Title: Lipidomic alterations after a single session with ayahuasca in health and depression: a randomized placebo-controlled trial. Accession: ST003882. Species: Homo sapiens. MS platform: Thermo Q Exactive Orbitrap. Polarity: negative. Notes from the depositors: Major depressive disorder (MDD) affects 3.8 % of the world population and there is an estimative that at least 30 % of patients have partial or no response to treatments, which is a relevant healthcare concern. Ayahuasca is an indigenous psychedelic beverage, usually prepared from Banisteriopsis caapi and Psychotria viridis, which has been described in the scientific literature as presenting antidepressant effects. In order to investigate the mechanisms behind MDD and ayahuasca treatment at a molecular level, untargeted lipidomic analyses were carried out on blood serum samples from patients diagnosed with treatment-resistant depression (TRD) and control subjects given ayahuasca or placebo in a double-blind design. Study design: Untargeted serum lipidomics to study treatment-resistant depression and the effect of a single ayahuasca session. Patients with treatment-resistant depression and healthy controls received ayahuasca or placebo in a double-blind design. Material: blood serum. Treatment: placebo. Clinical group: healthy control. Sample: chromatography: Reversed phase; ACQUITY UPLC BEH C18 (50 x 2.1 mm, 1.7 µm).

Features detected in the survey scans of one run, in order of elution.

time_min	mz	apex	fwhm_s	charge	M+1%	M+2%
12.00	536.2715	3.2e5	5	-	-	-
12.00	211.0976	3.1e5	29	-	-	-
12.00	241.0718	3.1e5	7	-	-	-
12.00	369.2644	3.0e5	14	-	-	-
12.00	149.0607	2.8e5	3	-	-	-
12.00	431.2649	2.8e5	12	-	-	-
12.00	173.0041	2.5e5	10	-	-	-
12.00	475.1747	2.3e5	11	-	-	-
12.00	399.2750	2.3e5	11	-	-	-
12.00	371.2439	2.3e5	8	-	-	-
12.00	353.0135	2.2e5	4	-	-	-
12.01	253.2173	5.8e5	57	-	-	-
12.01	301.2020	4.2e5	37	-	-	-
12.01	355.2853	3.7e5	57	-	-	-
12.01	325.2006	3.6e5	75	-	-	-
12.01	184.0979	3.3e5	100	-	-	-
12.01	515.3217	2.9e5	7	-	-	-
12.01	425.1946	2.5e5	12	-	-	-
12.02	227.1653	5.7e5	50	-	-	-
12.02	433.2080	5.2e5	47	-	-	-
12.02	173.1182	4.8e5	104	-	-	-
12.02	347.1711	4.5e5	82	-	-	-
12.02	415.1971	4.3e5	85	-	-	-
12.02	668.6025	3.6e5	52	-	-	-
12.02	401.2542	3.6e5	75	-	-	-
12.02	202.0292	3.5e5	4	-	-	-
12.02	411.1789	3.5e5	109	-	-	-
12.02	197.9631	3.2e5	44	-	-	-
12.02	325.1651	2.9e5	14	-	-	-
12.02	137.0607	2.6e5	49	-	-	-
12.02	394.2706	2.6e5	8	-	-	-
12.02	477.3069	2.1e5	8	-	-	-
12.03	475.2548	5.3e5	85	-	-	-
12.03	371.2074	4.9e5	91	-	-	-
12.03	227.1289	4.7e5	90	-	-	-
12.03	296.0654	3.8e5	60	-	-	-
12.03	299.2227	3.5e5	79	-	-	-
12.03	183.1025	3.5e5	126	-	-	-
12.03	397.3320	3.5e5	95	-	-	-
12.03	139.0764	3.5e5	52	-	-	-
12.03	271.1552	3.1e5	31	-	-	-
12.03	135.0451	2.9e5	7	-	-	-
12.03	281.1742	2.9e5	5	-	-	-
12.03	125.0431	2.8e5	34	-	-	-
12.03	352.2128	2.7e5	9	-	-	-
12.03	355.2125	2.7e5	14	-	-	-
12.03	443.3011	2.4e5	12	-	-	-
12.03	515.2839	2.4e5	10	-	-	-
12.03	395.3529	2.3e5	10	-	-	-
12.03	144.1110	2.2e5	9	-	-	-
12.03	461.3120	2.0e5	4	-	-	-
12.04	561.3265	3.7e5	77	-	-	-
12.04	253.1433	3.6e5	32	-	-	-
12.04	321.1111	3.5e5	19	-	-	-
12.04	475.2906	3.2e5	24	-	-	-
12.04	818.5907	2.8e5	11	-	-	-
12.04	317.1242	2.8e5	12	-	-	-
12.04	447.0349	1.9e5	4	-	-	-
12.04	341.2228	1.7e5	6	-	-	-
12.06	108.9964	2.7e5	10	-	-	-
12.07	503.2861	4.1e5	80	-	-	-
12.07	365.2355	2.4e5	6	-	-	-
12.08	385.1873	5.0e5	81	-	-	-
12.08	283.2281	3.9e5	29	-	-	-
12.08	214.1530	2.6e5	10	-	-	-
12.08	411.3115	1.7e5	8	-	-	-
12.09	199.1339	4.3e5	96	-	-	-
12.09	211.1339	3.9e5	63	-	-	-
12.09	377.1819	2.8e5	11	-	-	-
12.09	167.9317	2.1e5	6	-	-	-
12.09	154.9473	2.1e5	4	-	-	-
12.10	255.1238	5.4e5	88	-	-	-
12.10	419.2282	4.2e5	82	-	-	-
12.10	153.0921	3.5e5	118	-	-	-
12.10	385.2231	3.4e5	39	-	-	-
12.10	315.2539	3.1e5	29	-	-	-
12.10	387.2388	2.9e5	12	-	-	-
12.10	547.3114	2.8e5	6	-	-	-
12.10	280.9786	2.5e5	5	-	-	-
12.10	397.1996	2.0e5	9	-	-	-
12.12	216.9919	3.5e5	9	-	-	-
12.12	267.1238	3.2e5	30	-	-	-
12.12	357.2282	3.2e5	37	-	-	-
12.12	141.0112	3.0e5	6	-	-	-
12.12	422.2048	2.6e5	5	-	-	-
12.12	397.1621	2.4e5	13	-	-	-
12.12	425.3638	2.2e5	5	-	-	-
12.12	320.1099	2.1e5	6	-	-	-
12.13	283.1551	4.3e5	85	-	-	-
12.13	187.1339	4.0e5	74	-	-	-
12.13	351.2518	3.4e5	76	-	-	-
12.13	243.1964	2.9e5	28	-	-	-
12.13	131.0713	2.6e5	5	-	-	-
12.13	369.2644	2.5e5	15	-	-	-
12.14	275.1501	5.3e5	94	-	-	-
12.14	409.4048	3.7e5	44	-	-	-
12.14	187.0098	3.2e5	15	-	-	-
12.14	329.1969	3.0e5	8	-	-	-
12.14	208.0154	2.5e5	7	-	-	-
12.14	231.1237	2.5e5	14	-	-	-
12.14	515.3221	2.4e5	4	-	-	-
12.15	285.1344	4.1e5	98	-	-	-
12.15	533.2955	2.8e5	10	-	-	-
12.15	353.2157	2.8e5	34	-	-	-
12.15	431.1918	2.7e5	15	-	-	-
12.15	469.0292	2.7e5	9	-	-	-
12.15	383.3166	2.5e5	8	-	-	-
12.15	339.1578	2.3e5	6	-	-	-
12.15	438.1981	1.8e5	6	-	-	-
12.16	371.1710	4.5e5	94	-	-	-
12.16	200.1737	3.6e5	100	-	-	-
12.16	483.1731	3.4e5	18	-	-	-
12.16	297.1704	3.1e5	6	-	-	-
12.16	419.2398	2.3e5	10	-	-	-
12.16	270.2156	2.3e5	7	-	-	-
12.18	408.1896	3.6e5	105	-	-	-
12.18	501.3068	3.5e5	46	-	-	-
12.18	297.1346	3.1e5	42	-	-	-
12.18	125.0971	2.8e5	48	-	-	-
12.18	281.1743	2.4e5	12	-	-	-
12.18	366.9933	2.1e5	8	-	-	-
12.19	417.2493	4.3e5	87	-	-	-
12.19	269.1759	3.7e5	86	-	-	-
12.19	373.2230	3.4e5	82	-	-	-
12.19	615.3236	3.0e5	15	-	-	-
12.19	195.1026	2.9e5	19	-	-	-
12.19	165.0668	2.8e5	19	-	-	-
12.19	418.2146	2.7e5	6	-	-	-
12.19	471.2595	2.5e5	29	-	-	-
12.19	424.1796	2.3e5	5	-	-	-
12.19	150.0018	1.9e5	8	-	-	-
12.20	309.1736	4.6e5	93	-	-	-
12.20	303.1813	4.3e5	59	-	-	-
12.20	387.1659	3.3e5	98	-	-	-
12.20	203.0295	2.6e5	5	-	-	-
12.20	517.2645	2.3e5	6	-	-	-
12.20	427.3060	2.2e5	4	-	-	-
12.20	537.4881	2.2e5	9	-	-	-
12.20	141.0532	2.1e5	7	-	-	-
12.20	101.0608	1.9e5	4	-	-	-
12.21	305.1605	5.1e5	63	-	-	-
12.21	303.1448	4.7e5	63	-	-	-
12.21	333.1918	4.6e5	18	-	-	-
12.21	171.0663	3.8e5	34	-	-	-
12.21	401.1813	3.8e5	79	-	-	-
12.21	313.1294	3.6e5	91	-	-	-
12.21	419.2649	3.6e5	90	-	-	-
12.21	256.2000	3.3e5	77	-	-	-
12.21	135.0451	3.3e5	4	-	-	-
12.21	159.1026	3.1e5	90	-	-	-
12.21	255.1603	3.1e5	47	-	-	-
12.21	459.2235	3.0e5	37	-	-	-
12.21	455.3383	2.8e5	10	-	-	-
12.21	536.2713	2.7e5	12	-	-	-
12.21	280.9787	2.7e5	9	-	-	-
12.21	141.0225	2.5e5	39	-	-	-
12.21	214.1893	2.5e5	14	-	-	-
12.21	233.1029	2.4e5	17	-	-	-
12.22	339.3265	5.3e5	94	-	-	-
12.22	363.2026	5.1e5	75	-	-	-
12.22	367.2852	5.1e5	74	-	-	-
12.22	361.1869	4.7e5	76	-	-	-
12.22	403.2698	4.2e5	77	-	-	-
12.22	389.2904	2.8e5	30	-	-	-
12.22	277.1291	2.2e5	4	-	-	-
12.22	117.0557	2.1e5	6	-	-	-
12.22	154.9474	2.0e5	7	-	-	-
12.24	315.1809	4.7e5	88	-	-	-
12.24	227.0924	4.3e5	112	-	-	-
12.24	341.2695	4.1e5	98	-	-	-
12.24	447.2236	4.0e5	60	-	-	-
12.24	253.1073	3.4e5	9	-	-	-
12.24	283.2280	3.1e5	25	-	-	-
12.24	501.2705	2.7e5	14	-	-	-
12.24	415.2702	2.4e5	16	-	-	-
12.24	341.2227	2.2e5	8	-	-	-
12.25	241.1808	4.2e5	88	-	-	-
12.25	347.2075	3.2e5	62	-	-	-
12.25	341.1602	2.9e5	43	-	-	-
12.25	313.2748	2.5e5	24	-	-	-
12.25	309.1532	2.3e5	13	-	-	-
12.25	297.2071	2.2e5	11	-	-	-
12.25	451.3793	2.1e5	6	-	-	-
12.25	437.1949	2.0e5	8	-	-	-
12.26	289.1292	5.3e5	50	-	-	-
12.26	229.1443	4.8e5	96	-	-	-
12.26	257.2123	4.4e5	61	-	-	-
12.26	127.0764	4.1e5	118	-	-	-
12.26	475.2907	2.8e5	22	-	-	-
12.26	302.9990	2.7e5	16	-	-	-
12.26	337.1059	2.3e5	6	-	-	-
12.26	525.2475	2.1e5	4	-	-	-
12.27	209.9689	4.9e5	65	-	-	-
12.27	287.1501	4.5e5	75	-	-	-
12.27	453.3949	3.9e5	59	-	-	-
12.27	425.3272	3.9e5	81	-	-	-
12.27	409.3321	3.6e5	36	-	-	-
12.27	385.2231	2.8e5	21	-	-	-
12.27	131.0713	2.1e5	4	-	-	-
12.27	279.1002	2.0e5	9	-	-	-
